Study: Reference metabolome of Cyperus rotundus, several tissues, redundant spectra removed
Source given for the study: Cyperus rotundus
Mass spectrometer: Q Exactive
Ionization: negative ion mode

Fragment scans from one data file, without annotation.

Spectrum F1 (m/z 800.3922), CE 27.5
(61.987, 1000)

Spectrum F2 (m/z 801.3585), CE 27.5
(61.987, 503)
(71.013, 140)
(78.985, 60)
(79.956, 147)
(80.964, 930)
(94.980, 228)
(125.023, 52)
(134.975, 74)
(148.990, 82)
(152.985, 66)
(164.985, 162)
(209.118, 145)
(225.007, 323)
(801.358, 1000)

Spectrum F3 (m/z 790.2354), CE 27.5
(61.987, 1000)
(119.049, 13)
(163.039, 13)

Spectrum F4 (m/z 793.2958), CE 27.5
(73.028, 29)
(99.925, 93)
(116.927, 1000)
(116.971, 22)
(117.018, 59)
(117.928, 50)

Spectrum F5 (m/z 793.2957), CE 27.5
(73.028, 100)
(75.007, 23)
(99.008, 27)
(99.925, 105)
(116.927, 1000)
(117.018, 195)
(117.055, 10)
(117.928, 53)

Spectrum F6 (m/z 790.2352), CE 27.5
(61.987, 1000)
(96.959, 17)
(119.049, 19)
(145.029, 15)
(163.039, 14)
(197.117, 10)
(211.134, 10)
(727.241, 22)

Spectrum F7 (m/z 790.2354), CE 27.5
(61.987, 1000)
(71.013, 11)
(119.049, 78)
(145.029, 35)
(163.039, 67)
(727.241, 33)

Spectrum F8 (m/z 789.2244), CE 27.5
(61.987, 72)
(117.033, 280)
(119.049, 155)
(132.021, 328)
(134.036, 81)
(145.029, 825)
(160.016, 1000)
(161.023, 97)
(163.039, 122)
(175.039, 945)
(209.118, 64)
(307.082, 71)
(729.205, 63)
(789.219, 286)

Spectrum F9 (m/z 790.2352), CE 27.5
(61.987, 1000)
(96.959, 12)
(119.049, 20)
(163.039, 20)
(285.040, 21)

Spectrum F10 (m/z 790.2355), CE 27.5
(61.987, 1000)
(119.049, 27)
(145.028, 14)
(163.039, 22)
(727.241, 25)

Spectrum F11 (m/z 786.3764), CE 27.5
(61.987, 1000)
(112.936, 12)
(137.023, 11)

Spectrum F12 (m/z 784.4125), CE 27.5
(61.987, 1000)
(209.118, 37)
(210.121, 13)
(277.217, 30)
(278.220, 21)

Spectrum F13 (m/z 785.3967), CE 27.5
(59.012, 327)
(61.987, 135)
(71.013, 272)
(85.028, 62)
(87.008, 65)
(89.023, 222)
(101.023, 166)
(113.023, 95)
(179.055, 80)
(369.243, 66)
(387.254, 192)
(397.135, 113)
(405.264, 370)
(785.396, 1000)

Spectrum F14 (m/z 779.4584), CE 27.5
(59.013, 221)
(61.987, 37)
(71.013, 49)
(89.023, 38)
(167.107, 40)
(179.143, 32)
(195.138, 95)
(205.123, 106)
(223.133, 1000)
(224.136, 51)
(253.092, 67)
(277.217, 605)
(278.221, 53)
(459.224, 129)

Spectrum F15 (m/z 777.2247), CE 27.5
(59.013, 25)
(132.021, 236)
(134.036, 136)
(149.060, 22)
(160.016, 797)
(161.019, 39)
(175.039, 1000)
(176.042, 53)
(193.050, 130)
(541.155, 37)
(559.168, 34)
(601.177, 66)
(717.205, 25)
(777.223, 37)

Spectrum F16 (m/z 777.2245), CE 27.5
(59.012, 37)
(132.021, 250)
(134.036, 152)
(149.060, 28)
(160.016, 918)
(161.022, 52)
(175.039, 1000)
(176.043, 46)
(193.050, 146)
(559.165, 42)
(601.177, 38)
(717.203, 61)
(735.214, 62)
(777.224, 97)

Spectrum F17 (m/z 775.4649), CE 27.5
(78.958, 57)
(79.956, 27)
(96.959, 1000)
(98.024, 28)
(716.506, 18)

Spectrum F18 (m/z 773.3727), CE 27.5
(59.012, 120)
(61.987, 568)
(85.028, 78)
(96.959, 130)
(119.049, 334)
(134.036, 99)
(163.039, 277)
(193.049, 172)
(209.117, 1000)
(210.121, 75)
(227.128, 306)
(253.092, 99)
(327.218, 147)
(773.368, 219)

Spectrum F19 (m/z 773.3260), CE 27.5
(78.958, 104)
(79.956, 28)
(96.959, 1000)
(96.968, 144)

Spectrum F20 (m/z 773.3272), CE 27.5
(61.987, 12)
(71.013, 10)
(78.958, 84)
(79.956, 32)
(96.959, 1000)
(453.091, 10)
(713.303, 13)

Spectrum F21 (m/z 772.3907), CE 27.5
(59.012, 153)
(61.987, 252)
(71.013, 127)
(93.033, 870)
(125.096, 203)
(254.155, 385)
(272.166, 380)
(424.250, 374)
(442.259, 234)
(518.294, 170)
(660.339, 583)
(754.381, 1000)
(755.383, 194)
(772.402, 175)

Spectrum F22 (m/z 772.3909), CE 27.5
(59.012, 162)
(61.987, 355)
(71.012, 158)
(93.033, 938)
(125.096, 245)
(254.155, 514)
(272.166, 319)
(424.249, 408)
(442.260, 242)
(518.290, 168)
(660.339, 647)
(661.342, 139)
(754.380, 1000)
(755.384, 217)

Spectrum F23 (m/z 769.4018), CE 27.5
(59.012, 82)
(61.987, 183)
(69.033, 46)
(71.013, 69)
(101.023, 49)
(111.080, 51)
(171.102, 52)
(179.107, 76)
(197.118, 895)
(198.121, 51)
(209.117, 48)
(225.114, 55)
(309.207, 53)
(769.401, 1000)

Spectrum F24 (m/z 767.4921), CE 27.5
(60.992, 166)
(72.992, 15)
(83.049, 14)
(87.008, 19)
(88.003, 52)
(88.987, 1000)
(89.023, 103)
(675.481, 17)
(677.498, 17)
(691.476, 10)

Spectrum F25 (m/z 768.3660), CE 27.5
(61.987, 1000)

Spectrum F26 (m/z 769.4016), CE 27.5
(59.013, 104)
(61.987, 240)
(71.012, 57)
(101.023, 56)
(111.080, 46)
(163.039, 47)
(179.107, 95)
(197.118, 947)
(198.122, 55)
(209.118, 60)
(211.133, 46)
(225.113, 44)
(253.092, 53)
(769.401, 1000)

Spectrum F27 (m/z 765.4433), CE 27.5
(59.013, 186)
(69.033, 30)
(71.013, 38)
(78.958, 31)
(165.127, 47)
(181.123, 60)
(191.107, 109)
(209.118, 1000)
(210.121, 77)
(253.093, 74)
(255.233, 35)
(277.217, 649)
(278.221, 49)
(445.207, 146)

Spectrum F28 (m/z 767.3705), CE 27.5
(60.992, 172)
(87.008, 18)
(88.003, 33)
(88.987, 1000)
(89.023, 174)
(397.135, 11)

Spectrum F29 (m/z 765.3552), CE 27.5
(60.992, 179)
(87.007, 17)
(88.003, 31)
(88.987, 1000)
(89.023, 139)
(89.990, 10)
(277.218, 10)
(397.134, 12)

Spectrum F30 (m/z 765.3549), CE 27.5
(59.013, 412)
(61.987, 569)
(71.012, 352)
(87.008, 141)
(88.987, 643)
(89.023, 302)
(101.023, 321)
(119.049, 169)
(209.118, 358)
(245.191, 164)
(289.181, 691)
(307.191, 1000)
(397.135, 551)
(415.145, 467)

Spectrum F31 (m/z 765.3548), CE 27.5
(60.992, 187)
(87.008, 38)
(88.003, 44)
(88.987, 1000)
(89.023, 297)
(89.990, 12)
(277.216, 13)
(397.134, 18)

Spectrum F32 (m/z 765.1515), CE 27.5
(85.028, 818)
(111.008, 236)
(119.049, 223)
(121.028, 247)
(123.008, 148)
(129.018, 578)
(145.028, 238)
(153.018, 140)
(153.055, 144)
(163.039, 133)
(182.021, 246)
(197.045, 1000)
(226.063, 201)
(241.087, 230)

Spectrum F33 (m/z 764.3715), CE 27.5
(61.987, 1000)
(75.008, 20)
(211.134, 10)

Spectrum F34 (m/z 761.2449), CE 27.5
(117.033, 90)
(119.049, 1000)
(120.052, 37)
(121.028, 28)
(145.029, 275)
(163.039, 661)
(164.042, 31)
(165.019, 18)
(371.114, 23)
(389.124, 53)
(597.197, 94)
(598.200, 19)
(615.209, 34)
(761.245, 110)

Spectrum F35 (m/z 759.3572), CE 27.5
(61.987, 154)
(70.015, 203)
(71.012, 120)
(85.028, 81)
(96.959, 129)
(125.023, 143)
(175.039, 89)
(201.112, 201)
(209.118, 1000)
(227.128, 268)
(235.082, 84)
(253.092, 92)
(445.207, 174)
(759.354, 242)

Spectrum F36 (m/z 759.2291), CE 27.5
(117.034, 483)
(119.049, 1000)
(121.028, 306)
(145.029, 622)
(161.060, 110)
(162.031, 380)
(163.039, 994)
(166.026, 129)
(181.050, 189)
(205.050, 104)
(369.098, 206)
(595.182, 252)
(613.192, 144)
(759.229, 150)

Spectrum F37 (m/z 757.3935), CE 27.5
(61.987, 301)
(71.012, 121)
(78.958, 120)
(199.133, 249)
(209.118, 336)
(225.113, 301)
(255.232, 157)
(277.217, 1000)
(278.221, 105)
(572.834, 141)
(682.672, 110)
(757.398, 339)

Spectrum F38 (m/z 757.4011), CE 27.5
(59.012, 49)
(61.987, 273)
(85.028, 45)
(149.060, 61)
(150.068, 449)
(163.075, 139)
(164.083, 67)
(179.107, 110)
(329.232, 44)
(448.318, 116)
(463.343, 107)
(509.348, 221)
(713.412, 1000)
(714.416, 237)

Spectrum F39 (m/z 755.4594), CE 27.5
(59.013, 104)
(61.987, 64)
(71.012, 35)
(87.007, 66)
(101.023, 28)
(199.133, 1000)
(200.137, 58)
(235.081, 52)
(253.093, 133)
(259.155, 53)
(277.217, 899)
(278.221, 85)
(435.223, 30)
(459.349, 33)

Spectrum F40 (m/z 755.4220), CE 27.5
(59.013, 89)
(71.012, 28)
(169.123, 598)
(170.126, 33)
(171.102, 136)
(235.082, 26)
(253.092, 58)
(277.217, 1000)
(278.221, 84)
(513.308, 43)
(709.415, 134)
(710.420, 24)
(727.426, 113)
(755.417, 56)

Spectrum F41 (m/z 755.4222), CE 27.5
(59.012, 40)
(71.013, 36)
(83.049, 39)
(111.080, 51)
(163.112, 41)
(197.118, 248)
(209.118, 1000)
(210.121, 58)
(211.133, 55)
(227.128, 110)
(235.082, 38)
(253.093, 131)
(291.197, 101)
(309.207, 329)

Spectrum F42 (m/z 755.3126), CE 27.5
(59.012, 94)
(71.012, 96)
(85.028, 95)
(101.023, 70)
(121.028, 96)
(149.023, 536)
(164.047, 455)
(175.003, 319)
(179.070, 50)
(190.026, 854)
(205.050, 1000)
(206.053, 55)
(223.061, 653)
(755.313, 667)

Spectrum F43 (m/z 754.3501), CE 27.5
(61.987, 1000)
(80.964, 21)
(209.118, 15)

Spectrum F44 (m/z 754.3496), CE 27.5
(61.987, 1000)
(80.964, 17)
(96.959, 12)
(209.118, 14)

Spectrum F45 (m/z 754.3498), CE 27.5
(61.987, 1000)
(209.117, 13)

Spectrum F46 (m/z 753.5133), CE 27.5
(59.012, 15)
(61.987, 90)
(72.992, 36)
(75.007, 1000)
(76.011, 12)
(81.033, 11)
(83.049, 35)
(225.160, 17)
(675.479, 23)
(677.498, 58)
(678.499, 14)
(693.492, 209)
(694.495, 41)
(753.513, 11)

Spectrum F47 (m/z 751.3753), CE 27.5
(59.012, 92)
(61.987, 1000)
(71.013, 63)
(75.008, 65)
(85.028, 26)
(89.023, 49)
(101.023, 53)
(209.118, 47)
(211.134, 44)
(235.170, 61)
(275.201, 97)
(293.212, 211)
(397.135, 188)
(415.146, 89)

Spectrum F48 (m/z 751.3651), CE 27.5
(59.012, 92)
(61.987, 499)
(70.029, 227)
(71.013, 115)
(114.018, 418)
(125.096, 113)
(209.117, 158)
(230.155, 466)
(356.259, 109)
(382.239, 380)
(400.249, 216)
(418.260, 287)
(636.337, 300)
(751.366, 1000)

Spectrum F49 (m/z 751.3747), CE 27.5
(59.013, 22)
(71.012, 13)
(72.992, 27)
(75.007, 1000)
(76.011, 11)
(89.023, 11)
(101.023, 16)
(197.118, 13)
(223.133, 27)
(277.217, 36)
(291.197, 17)
(397.134, 72)
(415.146, 24)

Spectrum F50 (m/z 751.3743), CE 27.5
(59.013, 13)
(71.012, 13)
(72.992, 28)
(75.007, 1000)
(101.023, 10)
(277.217, 32)
(397.135, 55)
(415.145, 17)

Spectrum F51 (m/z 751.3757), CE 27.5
(59.012, 100)
(61.987, 1000)
(71.012, 93)
(89.023, 65)
(101.023, 65)
(113.023, 31)
(119.049, 23)
(125.023, 33)
(209.118, 24)
(211.135, 28)
(235.082, 28)
(293.212, 290)
(397.135, 250)
(415.146, 117)

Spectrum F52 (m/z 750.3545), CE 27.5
(61.987, 1000)
(88.987, 25)
(119.049, 17)

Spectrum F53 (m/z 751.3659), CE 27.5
(59.013, 69)
(61.987, 375)
(70.029, 175)
(71.013, 113)
(114.019, 339)
(125.096, 88)
(230.155, 386)
(338.249, 83)
(356.259, 85)
(382.238, 322)
(400.249, 140)
(418.260, 237)
(636.339, 265)
(751.366, 1000)

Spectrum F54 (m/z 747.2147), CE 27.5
(59.012, 41)
(117.034, 210)
(119.049, 93)
(132.021, 225)
(145.029, 834)
(146.032, 44)
(160.016, 826)
(161.022, 49)
(163.039, 80)
(175.039, 1000)
(176.043, 48)
(307.082, 105)
(571.167, 144)
(747.215, 156)

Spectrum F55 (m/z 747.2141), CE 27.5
(59.012, 55)
(117.033, 255)
(119.049, 126)
(132.021, 255)
(134.036, 63)
(145.029, 843)
(160.016, 1000)
(161.023, 90)
(163.039, 92)
(175.039, 886)
(307.083, 61)
(687.193, 106)
(705.201, 76)
(747.215, 312)

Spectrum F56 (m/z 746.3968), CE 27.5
(61.987, 1000)
(97.065, 12)
(123.081, 10)
(125.096, 81)
(187.097, 69)
(277.217, 13)
(423.190, 12)
(683.401, 173)
(684.406, 43)

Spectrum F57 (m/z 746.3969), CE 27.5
(61.987, 1000)
(125.096, 79)
(187.097, 30)
(277.217, 38)
(683.401, 185)
(683.517, 11)
(684.403, 45)

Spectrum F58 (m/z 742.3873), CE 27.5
(59.012, 10)
(61.987, 1000)
(71.013, 10)
(88.987, 37)
(89.023, 11)
(171.102, 10)
(201.112, 67)
(202.116, 23)
(209.118, 148)
(210.121, 60)
(227.129, 17)
(253.093, 23)
(277.217, 85)
(278.221, 63)

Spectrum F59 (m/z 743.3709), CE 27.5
(60.992, 174)
(61.987, 19)
(87.008, 16)
(88.003, 29)
(88.987, 1000)
(89.023, 157)
(89.990, 10)
(277.217, 10)
(397.135, 15)

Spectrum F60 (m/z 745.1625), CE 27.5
(85.028, 412)
(111.008, 211)
(121.028, 215)
(123.008, 127)
(129.018, 238)
(134.036, 176)
(153.055, 191)
(160.016, 186)
(175.039, 219)
(182.021, 389)
(193.050, 181)
(197.045, 1000)
(233.082, 244)
(261.077, 112)

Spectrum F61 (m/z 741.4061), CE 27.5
(59.013, 134)
(61.987, 176)
(97.065, 74)
(119.049, 59)
(151.112, 135)
(163.039, 64)
(169.123, 684)
(185.117, 64)
(197.118, 204)
(209.118, 61)
(211.133, 61)
(213.113, 100)
(309.209, 87)
(741.406, 1000)

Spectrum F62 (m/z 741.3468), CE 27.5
(59.012, 51)
(61.987, 176)
(78.958, 52)
(80.964, 66)
(83.049, 52)
(152.995, 59)
(209.118, 1000)
(210.121, 53)
(227.128, 225)
(253.092, 52)
(277.217, 82)
(445.206, 112)
(505.257, 79)
(741.344, 344)

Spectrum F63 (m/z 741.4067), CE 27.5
(59.012, 100)
(97.065, 80)
(101.023, 53)
(119.049, 82)
(145.028, 64)
(151.112, 172)
(163.039, 59)
(169.123, 732)
(197.118, 234)
(209.118, 55)
(213.113, 91)
(277.217, 50)
(309.207, 68)
(741.406, 1000)

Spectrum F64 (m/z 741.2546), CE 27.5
(61.987, 42)
(117.033, 88)
(119.049, 1000)
(120.052, 40)
(145.029, 208)
(163.039, 826)
(164.043, 32)
(277.217, 28)
(339.087, 21)
(505.259, 30)
(545.182, 375)
(546.186, 76)
(709.228, 57)
(741.256, 75)

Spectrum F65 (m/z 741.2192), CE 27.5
(119.049, 373)
(123.008, 77)
(138.031, 128)
(145.029, 76)
(153.055, 148)
(163.039, 244)
(203.035, 54)
(217.013, 64)
(367.082, 55)
(383.077, 61)
(413.124, 1000)
(414.127, 107)
(431.134, 47)
(505.259, 57)

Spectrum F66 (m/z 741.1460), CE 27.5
(59.013, 34)
(61.987, 140)
(77.038, 27)
(121.028, 1000)
(122.032, 34)
(165.018, 727)
(166.021, 26)
(209.118, 172)
(210.121, 77)
(211.134, 38)
(293.213, 72)
(294.215, 67)
(357.062, 97)
(741.145, 53)

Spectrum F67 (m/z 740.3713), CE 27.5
(61.987, 1000)

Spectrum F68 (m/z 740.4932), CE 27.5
(61.987, 1000)
(680.506, 20)
(740.493, 13)

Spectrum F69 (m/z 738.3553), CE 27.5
(61.987, 1000)

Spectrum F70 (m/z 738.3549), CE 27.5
(61.987, 1000)

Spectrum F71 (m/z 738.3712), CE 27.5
(59.013, 132)
(61.987, 603)
(71.013, 166)
(101.023, 92)
(125.096, 267)
(244.170, 196)
(270.186, 135)
(370.275, 66)
(432.275, 78)
(440.281, 86)
(458.292, 150)
(694.344, 458)
(695.347, 82)
(738.371, 1000)

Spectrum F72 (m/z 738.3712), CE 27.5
(59.012, 170)
(61.987, 610)
(71.013, 171)
(96.959, 88)
(101.023, 115)
(125.096, 363)
(244.170, 221)
(270.186, 192)
(432.274, 99)
(440.281, 130)
(458.291, 203)
(676.370, 102)
(694.344, 571)
(738.371, 1000)

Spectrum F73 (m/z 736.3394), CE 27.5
(59.012, 50)
(61.987, 1000)
(71.013, 48)
(89.023, 29)
(101.023, 34)
(119.049, 35)
(145.028, 31)
(209.118, 25)
(211.133, 25)
(277.217, 49)
(278.220, 51)
(397.135, 69)
(398.138, 53)
(415.146, 30)

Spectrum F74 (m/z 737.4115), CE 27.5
(59.013, 63)
(69.033, 45)
(71.012, 56)
(101.023, 36)
(151.111, 23)
(161.096, 43)
(169.123, 24)
(179.107, 83)
(197.118, 461)
(198.121, 25)
(253.092, 30)
(277.217, 535)
(278.221, 50)
(737.411, 1000)

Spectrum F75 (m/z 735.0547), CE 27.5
(65.002, 58)
(107.013, 112)
(151.003, 296)
(165.001, 136)
(255.030, 50)
(273.023, 44)
(284.033, 45)
(285.040, 41)
(317.012, 1000)
(318.015, 73)
(396.970, 146)
(655.096, 473)
(656.100, 99)
(735.056, 133)

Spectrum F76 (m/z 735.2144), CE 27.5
(59.013, 23)
(132.021, 226)
(134.036, 134)
(160.016, 851)
(161.021, 62)
(175.039, 1000)
(176.043, 50)
(193.050, 120)
(337.092, 45)
(499.146, 32)
(541.157, 35)
(559.167, 53)
(675.193, 88)
(735.215, 145)

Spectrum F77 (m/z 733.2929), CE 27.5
(59.013, 1000)
(71.013, 249)
(73.028, 63)
(85.028, 150)
(89.023, 73)
(101.023, 130)
(113.023, 182)
(125.023, 84)
(525.270, 191)
(543.281, 601)
(544.285, 89)
(561.292, 177)
(585.292, 69)
(603.302, 104)

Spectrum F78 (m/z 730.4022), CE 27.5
(61.987, 1000)
(171.102, 21)
(172.105, 11)

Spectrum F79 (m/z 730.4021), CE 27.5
(61.987, 1000)
(171.102, 15)
(278.220, 10)

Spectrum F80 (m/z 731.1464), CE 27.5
(57.033, 157)
(85.028, 1000)
(111.008, 127)
(121.028, 166)
(129.018, 663)
(147.029, 95)
(153.055, 144)
(173.009, 160)
(182.022, 97)
(197.045, 441)
(265.072, 100)
(327.072, 132)
(371.062, 185)
(389.073, 126)

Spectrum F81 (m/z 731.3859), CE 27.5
(59.012, 202)
(61.987, 39)
(71.012, 25)
(183.139, 50)
(209.118, 1000)
(210.121, 77)
(211.133, 869)
(212.137, 50)
(235.082, 40)
(253.093, 70)
(429.213, 37)
(445.208, 48)
(447.223, 63)
(639.336, 21)

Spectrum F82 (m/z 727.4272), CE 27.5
(59.012, 158)
(70.039, 10)
(71.012, 14)
(89.023, 11)
(101.023, 13)
(127.112, 15)
(171.102, 1000)
(172.105, 51)
(235.081, 16)
(253.092, 62)
(277.217, 506)
(278.221, 55)
(407.193, 24)

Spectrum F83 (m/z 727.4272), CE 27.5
(59.012, 217)
(70.040, 12)
(71.013, 22)
(89.023, 14)
(101.023, 23)
(113.023, 11)
(127.112, 13)
(171.102, 835)
(172.105, 40)
(235.082, 38)
(253.092, 74)
(277.217, 1000)
(278.220, 114)
(513.308, 12)

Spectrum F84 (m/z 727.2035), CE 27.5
(117.034, 84)
(119.049, 478)
(121.028, 1000)
(122.032, 38)
(139.003, 31)
(145.029, 171)
(163.039, 381)
(211.076, 75)
(235.024, 36)
(250.048, 48)
(293.212, 56)
(441.118, 58)
(501.156, 46)
(545.182, 67)

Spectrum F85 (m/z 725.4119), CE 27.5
(59.012, 60)
(71.013, 56)
(89.023, 27)
(101.023, 44)
(167.107, 46)
(171.102, 39)
(185.118, 1000)
(186.121, 40)
(209.118, 69)
(227.128, 39)
(253.093, 61)
(277.217, 366)
(278.221, 69)
(725.411, 873)

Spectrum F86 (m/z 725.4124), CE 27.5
(59.013, 66)
(71.012, 56)
(78.958, 53)
(101.023, 44)
(152.995, 54)
(167.107, 59)
(185.117, 569)
(209.118, 55)
(227.129, 51)
(253.093, 53)
(277.217, 748)
(278.220, 89)
(279.232, 47)
(725.410, 1000)

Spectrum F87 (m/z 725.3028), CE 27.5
(59.012, 85)
(71.012, 99)
(85.028, 79)
(101.023, 52)
(117.034, 63)
(132.021, 229)
(134.036, 749)
(149.060, 64)
(160.016, 876)
(175.039, 1000)
(176.042, 57)
(193.050, 758)
(563.250, 66)
(725.302, 713)

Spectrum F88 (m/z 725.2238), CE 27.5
(59.013, 78)
(61.987, 70)
(117.033, 761)
(119.049, 942)
(121.028, 461)
(123.044, 165)
(133.029, 111)
(145.029, 486)
(162.031, 829)
(163.039, 1000)
(369.098, 234)
(561.175, 176)
(579.185, 94)
(725.227, 96)

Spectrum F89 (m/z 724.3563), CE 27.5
(59.013, 152)
(61.987, 353)
(71.012, 117)
(80.964, 83)
(101.023, 107)
(119.049, 78)
(125.096, 243)
(256.170, 203)
(300.162, 90)
(426.264, 123)
(444.275, 174)
(662.352, 88)
(694.344, 78)
(724.354, 1000)

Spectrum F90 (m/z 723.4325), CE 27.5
(59.013, 41)
(71.012, 35)
(83.049, 45)
(89.023, 22)
(101.023, 30)
(163.112, 38)
(165.128, 18)
(209.118, 1000)
(210.121, 59)
(227.128, 105)
(235.082, 34)
(253.092, 89)
(277.217, 758)
(278.221, 65)

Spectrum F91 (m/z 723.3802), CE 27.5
(59.012, 112)
(61.987, 96)
(71.012, 84)
(83.049, 48)
(85.028, 129)
(89.023, 59)
(101.023, 54)
(113.023, 73)
(171.102, 87)
(201.112, 254)
(209.118, 1000)
(210.121, 82)
(227.128, 126)
(253.092, 115)
